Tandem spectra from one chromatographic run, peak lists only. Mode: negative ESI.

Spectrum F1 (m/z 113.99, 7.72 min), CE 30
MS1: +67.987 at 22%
{68.9951, 100}

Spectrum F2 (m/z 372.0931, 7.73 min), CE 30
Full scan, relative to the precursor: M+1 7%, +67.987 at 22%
{138.0563, 100}, {174.9560, 38}

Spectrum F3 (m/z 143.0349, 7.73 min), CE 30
{52.0114, 4}, {75.0081, 44}, {78.9584, 19}, {85.0291, 5}, {96.9695, 100}, {98.9063, 5}, {143.0362, 7}

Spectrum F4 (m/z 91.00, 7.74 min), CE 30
{55.7406, 70}, {63.3102, 72}, {64.9201, 75}, {85.7726, 100}

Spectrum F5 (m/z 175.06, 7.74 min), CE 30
{118.9663, 10}, {146.9613, 100}

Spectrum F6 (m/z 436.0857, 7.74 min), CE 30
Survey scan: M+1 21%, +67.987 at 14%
{162.0564, 9}, {206.0455, 100}, {207.0490, 7}, {228.0276, 70}, {229.0308, 5}, {368.0995, 25}

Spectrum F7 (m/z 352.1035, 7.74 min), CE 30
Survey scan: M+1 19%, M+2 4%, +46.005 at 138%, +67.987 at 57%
{146.0613, 100}, {147.0644, 5}, {172.0401, 4}, {190.0509, 16}, {262.0366, 8}

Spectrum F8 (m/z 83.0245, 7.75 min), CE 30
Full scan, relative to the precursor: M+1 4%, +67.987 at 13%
{59.4652, 2}, {59.7664, 2}, {71.7054, 2}, {83.0247, 100}

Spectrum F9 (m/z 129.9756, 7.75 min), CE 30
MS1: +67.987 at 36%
{61.9877, 100}, {84.9846, 15}, {102.9885, 12}

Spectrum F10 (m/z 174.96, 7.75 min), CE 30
{118.9663, 11}, {146.9613, 100}, {174.9561, 9}

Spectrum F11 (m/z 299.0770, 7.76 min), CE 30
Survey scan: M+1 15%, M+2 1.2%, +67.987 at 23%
{93.0342, 17}, {137.0241, 100}

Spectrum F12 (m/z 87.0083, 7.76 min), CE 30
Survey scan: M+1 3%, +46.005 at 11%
{57.9872, 3}, {59.0132, 4}, {59.9359, 3}, {87.0082, 100}

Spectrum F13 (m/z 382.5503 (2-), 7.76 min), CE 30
{54.7678, 12}, {63.9245, 12}, {71.8400, 12}, {78.9585, 100}, {101.8616, 12}, {134.0474, 64}, {167.5237, 11}, {178.9500, 15}, {202.0499, 14}, {215.5479, 13}

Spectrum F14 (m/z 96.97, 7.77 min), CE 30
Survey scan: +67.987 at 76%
{78.9585, 100}, {96.9694, 18}

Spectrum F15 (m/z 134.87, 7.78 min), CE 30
{54.0092, 95}, {96.9693, 100}, {110.1390, 94}

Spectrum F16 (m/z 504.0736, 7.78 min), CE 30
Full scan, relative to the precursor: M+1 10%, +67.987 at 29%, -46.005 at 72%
{164.9273, 4}, {228.0274, 100}, {296.0155, 38}

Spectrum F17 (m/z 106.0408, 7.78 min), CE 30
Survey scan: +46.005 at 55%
{55.1825, 23}, {65.0137, 27}, {66.8897, 21}, {70.5141, 22}, {74.1493, 22}, {90.5993, 24}, {106.0410, 100}

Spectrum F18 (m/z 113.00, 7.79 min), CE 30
{68.9951, 100}, {84.9904, 4}

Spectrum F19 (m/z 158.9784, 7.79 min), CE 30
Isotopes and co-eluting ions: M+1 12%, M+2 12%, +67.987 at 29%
{102.9884, 29}, {130.9837, 100}, {131.9846, 12}

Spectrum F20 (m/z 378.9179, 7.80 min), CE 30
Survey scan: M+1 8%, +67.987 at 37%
{146.9614, 8}, {174.9560, 100}

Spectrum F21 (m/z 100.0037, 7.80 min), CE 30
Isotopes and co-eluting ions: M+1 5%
{68.9331, 3}, {71.0133, 6}, {72.9924, 6}, {73.9335, 4}, {78.9584, 6}, {100.0037, 100}

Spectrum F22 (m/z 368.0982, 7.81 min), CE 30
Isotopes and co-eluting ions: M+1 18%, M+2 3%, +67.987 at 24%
{160.0404, 8}, {162.0563, 32}, {206.0456, 100}, {207.0495, 6}

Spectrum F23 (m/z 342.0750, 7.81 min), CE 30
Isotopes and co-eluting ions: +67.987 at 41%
{112.9858, 5}, {135.0457, 5}, {181.0511, 55}, {205.0951, 6}, {206.1012, 100}, {228.0831, 45}, {274.0883, 6}

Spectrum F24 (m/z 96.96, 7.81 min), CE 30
{78.9585, 100}, {96.9598, 31}

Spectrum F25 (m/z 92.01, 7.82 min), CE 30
{63.0050, 24}, {65.0137, 100}

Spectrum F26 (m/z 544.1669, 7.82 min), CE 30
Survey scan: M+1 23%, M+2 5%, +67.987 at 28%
{59.0131, 18}, {71.0132, 17}, {89.0240, 37}, {101.0240, 31}, {113.0243, 20}, {119.0349, 11}, {125.0245, 16}, {130.0661, 30}, {143.0351, 31}, {161.0455, 52}, {174.0562, 65}, {179.0558, 46}, {323.0982, 10}, {341.1086, 100}

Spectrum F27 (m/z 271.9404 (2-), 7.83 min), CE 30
{78.9585, 62}, {111.0197, 52}, {159.0923, 5}, {203.0826, 100}, {204.0862, 28}, {204.9031, 5}, {225.0653, 20}, {226.0684, 4}, {256.8762, 6}, {352.8941, 5}, {382.6016, 5}, {492.8423, 4}, {540.0070, 5}

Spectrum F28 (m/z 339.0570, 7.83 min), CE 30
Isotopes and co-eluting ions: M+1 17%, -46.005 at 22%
{59.0223, 8}, {112.9857, 14}, {174.0564, 12}, {203.0823, 100}, {204.0860, 10}, {225.0644, 65}, {265.3343, 8}

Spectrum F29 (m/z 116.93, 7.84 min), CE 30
{59.0130, 2}, {71.0497, 2}, {73.0288, 25}, {74.0238, 2}, {75.0081, 3}, {99.9254, 12}, {116.9285, 100}

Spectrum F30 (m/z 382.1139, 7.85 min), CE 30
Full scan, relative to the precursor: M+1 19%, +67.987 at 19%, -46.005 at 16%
{130.0665, 20}, {174.0563, 100}, {175.0595, 5}

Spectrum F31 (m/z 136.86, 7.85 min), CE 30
{53.0495, 2}, {63.0050, 4}, {69.0086, 2}, {69.9805, 2}, {91.0002, 2}, {92.9194, 12}, {93.0342, 20}, {136.8628, 100}

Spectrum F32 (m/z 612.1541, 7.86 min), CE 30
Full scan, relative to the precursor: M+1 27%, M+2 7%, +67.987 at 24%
{112.9857, 100}, {341.1097, 5}

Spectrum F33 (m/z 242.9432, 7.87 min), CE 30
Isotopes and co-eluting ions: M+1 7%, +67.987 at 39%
{146.9613, 77}, {174.9561, 100}, {175.0977, 19}

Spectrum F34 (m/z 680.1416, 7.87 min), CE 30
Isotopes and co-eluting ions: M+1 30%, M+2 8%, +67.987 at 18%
{112.9854, 100}, {341.1085, 4}

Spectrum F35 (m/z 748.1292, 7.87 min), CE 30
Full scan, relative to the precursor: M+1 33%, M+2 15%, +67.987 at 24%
{112.9854, 100}, {180.9731, 5}

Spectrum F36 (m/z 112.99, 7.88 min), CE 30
{68.9951, 100}

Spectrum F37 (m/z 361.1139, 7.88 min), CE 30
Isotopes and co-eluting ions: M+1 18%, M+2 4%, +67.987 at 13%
{169.0137, 22}, {184.0376, 100}, {199.0610, 59}

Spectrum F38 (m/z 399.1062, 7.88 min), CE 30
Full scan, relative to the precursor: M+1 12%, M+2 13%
{61.9877, 100}, {146.0613, 16}, {184.0374, 5}, {190.0513, 4}, {199.0618, 9}, {300.8205, 9}

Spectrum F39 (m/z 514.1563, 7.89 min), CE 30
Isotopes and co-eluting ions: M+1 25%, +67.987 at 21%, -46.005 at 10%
{59.0130, 7}, {71.0131, 9}, {89.0240, 24}, {113.0243, 8}, {125.0245, 16}, {130.0661, 40}, {131.0351, 11}, {143.0352, 23}, {149.0455, 30}, {161.0455, 29}, {174.0563, 100}, {203.0559, 7}, {293.0878, 8}, {311.0985, 69}

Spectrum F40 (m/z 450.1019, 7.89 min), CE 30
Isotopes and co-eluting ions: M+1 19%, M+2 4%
{68.9951, 21}, {112.9858, 100}

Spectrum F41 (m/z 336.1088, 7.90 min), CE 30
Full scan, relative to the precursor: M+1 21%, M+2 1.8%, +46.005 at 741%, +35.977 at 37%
{130.0665, 41}, {156.0457, 6}, {163.0401, 21}, {174.0562, 100}, {175.0594, 5}

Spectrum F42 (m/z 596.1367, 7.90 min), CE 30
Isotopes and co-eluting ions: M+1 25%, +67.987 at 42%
{78.9585, 19}, {96.9599, 25}, {96.9694, 100}

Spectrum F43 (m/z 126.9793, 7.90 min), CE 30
{82.9889, 100}, {98.9838, 4}, {126.9798, 7}

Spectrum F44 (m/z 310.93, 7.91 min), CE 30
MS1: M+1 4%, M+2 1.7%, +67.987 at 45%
{146.9613, 20}, {174.9561, 100}, {175.0976, 6}

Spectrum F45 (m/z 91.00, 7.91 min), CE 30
{55.0253, 91}, {55.4197, 100}, {55.8606, 89}, {75.3172, 95}

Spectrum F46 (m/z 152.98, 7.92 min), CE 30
{64.9982, 14}, {108.9887, 100}, {152.9783, 25}

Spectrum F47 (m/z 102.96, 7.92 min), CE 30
{57.0336, 25}, {59.0130, 100}, {74.9614, 59}, {75.0082, 52}, {102.9564, 28}

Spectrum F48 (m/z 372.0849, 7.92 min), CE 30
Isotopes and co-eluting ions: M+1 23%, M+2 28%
{112.9854, 4}, {122.0252, 4}, {138.0564, 73}, {146.9615, 5}, {174.0556, 8}, {174.9559, 100}, {309.0505, 4}

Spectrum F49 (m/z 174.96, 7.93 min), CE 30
{118.9660, 10}, {146.9613, 100}, {174.9560, 9}

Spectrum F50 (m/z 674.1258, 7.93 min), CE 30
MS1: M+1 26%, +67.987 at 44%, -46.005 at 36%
{146.9610, 43}, {174.9559, 100}, {175.0973, 31}, {407.0505, 5}, {425.0600, 6}, {536.1066, 6}

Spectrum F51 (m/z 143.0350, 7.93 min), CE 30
{71.0133, 5}, {75.0080, 40}, {78.9584, 22}, {96.9694, 100}, {98.9067, 5}, {98.9567, 5}, {99.0450, 5}, {111.0086, 5}, {114.9512, 5}, {143.0361, 6}

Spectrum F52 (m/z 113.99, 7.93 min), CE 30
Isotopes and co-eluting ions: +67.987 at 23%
{68.9950, 100}, {84.9902, 4}

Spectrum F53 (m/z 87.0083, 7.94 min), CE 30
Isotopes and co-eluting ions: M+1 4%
{59.0131, 4}, {62.2216, 5}, {66.1983, 4}, {87.0082, 100}

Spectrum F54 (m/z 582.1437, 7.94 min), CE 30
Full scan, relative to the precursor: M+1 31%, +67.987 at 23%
{68.9951, 15}, {112.9858, 100}, {174.0560, 5}, {311.0992, 5}

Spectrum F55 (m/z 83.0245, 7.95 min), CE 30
{52.7001, 2}, {65.5628, 2}, {83.0245, 100}

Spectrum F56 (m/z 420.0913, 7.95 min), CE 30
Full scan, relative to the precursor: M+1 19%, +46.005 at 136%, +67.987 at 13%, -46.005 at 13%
{83.0244, 7}, {132.0460, 4}, {146.0608, 12}, {148.9573, 6}, {172.0410, 11}, {190.0510, 100}, {212.0331, 18}, {216.9441, 7}, {232.0601, 21}, {254.0437, 12}, {300.8189, 7}

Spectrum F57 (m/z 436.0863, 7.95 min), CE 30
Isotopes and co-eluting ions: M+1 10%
{123.0259, 5}, {162.0563, 8}, {164.9274, 24}, {206.0455, 100}, {228.0283, 62}, {345.2580, 5}, {368.0970, 19}

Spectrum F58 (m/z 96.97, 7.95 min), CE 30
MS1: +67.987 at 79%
{78.9585, 100}, {96.9694, 19}

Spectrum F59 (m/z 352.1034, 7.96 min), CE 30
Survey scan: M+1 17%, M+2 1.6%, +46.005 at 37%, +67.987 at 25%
{59.0132, 6}, {113.0246, 6}, {132.0455, 8}, {144.0455, 21}, {146.0612, 43}, {170.0607, 6}, {172.0399, 42}, {190.0509, 100}, {191.0543, 5}, {214.0506, 7}, {232.0615, 11}

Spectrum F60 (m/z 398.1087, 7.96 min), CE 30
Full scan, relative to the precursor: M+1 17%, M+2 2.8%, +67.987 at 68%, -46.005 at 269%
{113.0242, 5}, {144.0457, 8}, {146.0613, 15}, {172.0400, 23}, {190.0510, 100}, {232.0616, 20}

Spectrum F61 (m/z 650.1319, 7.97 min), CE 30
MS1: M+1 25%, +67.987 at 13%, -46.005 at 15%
{112.9857, 100}

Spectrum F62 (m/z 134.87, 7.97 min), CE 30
{96.9690, 99}, {107.0361, 100}

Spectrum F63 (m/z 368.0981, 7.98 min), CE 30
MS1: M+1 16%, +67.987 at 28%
{160.0399, 8}, {162.0562, 28}, {164.9272, 14}, {174.9563, 5}, {206.0454, 100}, {207.0493, 5}

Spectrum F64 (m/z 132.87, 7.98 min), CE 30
{55.9295, 1}, {71.0131, 3}, {96.9691, 3}, {104.9854, 1}, {115.0037, 6}, {132.8680, 100}

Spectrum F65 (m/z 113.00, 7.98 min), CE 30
{68.9951, 100}, {84.9904, 7}

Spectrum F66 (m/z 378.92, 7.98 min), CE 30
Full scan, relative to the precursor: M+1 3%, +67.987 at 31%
{146.9613, 9}, {174.9560, 100}

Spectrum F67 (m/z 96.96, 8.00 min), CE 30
{78.9585, 100}, {96.9599, 31}

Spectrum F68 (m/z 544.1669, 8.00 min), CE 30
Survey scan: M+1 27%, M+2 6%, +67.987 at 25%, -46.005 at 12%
{59.0130, 16}, {71.0133, 15}, {89.0239, 35}, {101.0239, 30}, {113.0245, 19}, {119.0349, 12}, {125.0244, 17}, {130.0664, 33}, {143.0350, 33}, {161.0453, 53}, {174.0561, 60}, {179.0563, 43}, {203.0571, 9}, {341.1083, 100}

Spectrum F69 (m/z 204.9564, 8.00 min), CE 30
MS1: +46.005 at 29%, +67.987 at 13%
{160.0403, 10}, {162.0562, 100}, {188.0357, 8}

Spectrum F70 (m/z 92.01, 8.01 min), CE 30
{65.0136, 100}

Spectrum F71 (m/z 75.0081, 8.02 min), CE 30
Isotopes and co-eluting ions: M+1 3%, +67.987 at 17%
{51.3286, 1}, {53.7968, 1}, {72.9926, 5}, {73.3298, 1}, {75.0082, 100}

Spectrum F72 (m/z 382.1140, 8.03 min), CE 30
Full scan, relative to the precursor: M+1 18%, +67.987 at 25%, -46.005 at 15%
{130.0663, 23}, {174.0562, 100}, {175.0597, 4}

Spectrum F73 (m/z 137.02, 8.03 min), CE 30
{93.0341, 100}, {94.0374, 6}

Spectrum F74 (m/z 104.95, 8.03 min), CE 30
{54.1067, 99}, {62.7350, 97}, {67.3456, 100}, {71.5302, 100}, {83.7328, 94}, {97.6133, 92}

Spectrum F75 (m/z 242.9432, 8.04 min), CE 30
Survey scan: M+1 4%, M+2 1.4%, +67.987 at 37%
{146.9613, 75}, {174.9561, 100}, {175.0976, 7}, {206.0456, 5}

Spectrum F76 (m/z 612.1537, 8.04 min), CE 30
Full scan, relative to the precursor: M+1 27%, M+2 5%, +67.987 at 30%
{112.9857, 100}, {341.1089, 4}

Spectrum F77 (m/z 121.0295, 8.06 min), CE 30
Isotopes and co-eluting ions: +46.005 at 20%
{77.1061, 9}, {94.0296, 16}, {121.0293, 100}

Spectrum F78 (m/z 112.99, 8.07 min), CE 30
{68.9951, 100}, {84.9902, 5}

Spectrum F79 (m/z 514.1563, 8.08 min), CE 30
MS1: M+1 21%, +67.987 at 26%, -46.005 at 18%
{59.0130, 5}, {71.0131, 5}, {89.0238, 18}, {125.0246, 11}, {130.0661, 39}, {131.0349, 9}, {143.0352, 14}, {149.0455, 22}, {161.0455, 26}, {174.0562, 100}, {174.9560, 11}, {179.0557, 30}, {293.0881, 9}, {311.0981, 56}

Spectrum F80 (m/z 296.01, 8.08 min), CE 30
{158.9786, 15}, {159.9806, 6}, {228.0273, 100}, {229.0308, 6}

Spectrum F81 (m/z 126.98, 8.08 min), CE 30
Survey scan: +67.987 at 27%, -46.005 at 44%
{82.9889, 100}, {126.9794, 17}

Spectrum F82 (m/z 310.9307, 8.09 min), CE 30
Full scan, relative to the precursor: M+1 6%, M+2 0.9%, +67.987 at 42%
{146.9613, 23}, {174.9561, 100}

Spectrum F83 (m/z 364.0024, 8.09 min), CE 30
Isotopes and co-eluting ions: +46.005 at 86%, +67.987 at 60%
{116.0507, 6}, {135.0289, 6}, {158.9783, 23}, {159.9806, 5}, {202.0870, 17}, {228.0274, 100}, {228.0475, 6}, {296.0151, 8}

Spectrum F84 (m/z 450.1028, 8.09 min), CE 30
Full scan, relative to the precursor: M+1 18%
{68.9950, 18}, {112.9858, 100}, {174.9560, 6}

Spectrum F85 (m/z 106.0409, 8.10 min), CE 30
{54.9903, 24}, {65.0136, 32}, {70.3288, 25}, {92.1352, 25}, {106.0410, 100}

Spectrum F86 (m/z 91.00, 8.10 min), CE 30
{53.0620, 96}, {54.5095, 100}, {54.5418, 97}

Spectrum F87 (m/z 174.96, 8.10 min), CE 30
{118.9663, 10}, {146.9613, 100}

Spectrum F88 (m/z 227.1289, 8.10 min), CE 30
{78.9585, 13}, {130.9834, 97}, {131.9844, 11}, {136.9324, 14}, {153.1283, 4}, {158.9782, 71}, {159.9797, 13}, {164.9270, 33}, {165.1282, 12}, {180.9242, 22}, {181.0723, 36}, {197.1186, 4}, {209.1179, 5}, {227.1286, 100}

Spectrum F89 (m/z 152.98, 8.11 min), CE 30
{64.9982, 17}, {108.9887, 100}, {152.9783, 23}

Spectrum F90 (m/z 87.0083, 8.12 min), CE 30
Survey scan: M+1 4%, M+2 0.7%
{59.0130, 4}, {70.2898, 3}, {75.2714, 4}, {83.6180, 4}, {87.0082, 100}

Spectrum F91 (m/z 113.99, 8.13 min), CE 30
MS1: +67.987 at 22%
{68.9951, 100}, {84.9904, 5}

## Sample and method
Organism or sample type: Zea mays
Instrument: Thermo Q Exactive Orbitrap
Preparation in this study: Reversed phase LC on ACE Excel 2 C18-PFP column (100 x 2.1 mm, 2 um), Thermo Q Exactive Orbitrap, positive and negative mode.
Material: Maize kernel
Time: 16 days after pollination
Treatment: control temperature (normal day / normal night)
Method: negative mode
This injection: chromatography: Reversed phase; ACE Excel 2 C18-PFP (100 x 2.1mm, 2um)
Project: 2014 Biotron Experiment Metabolites
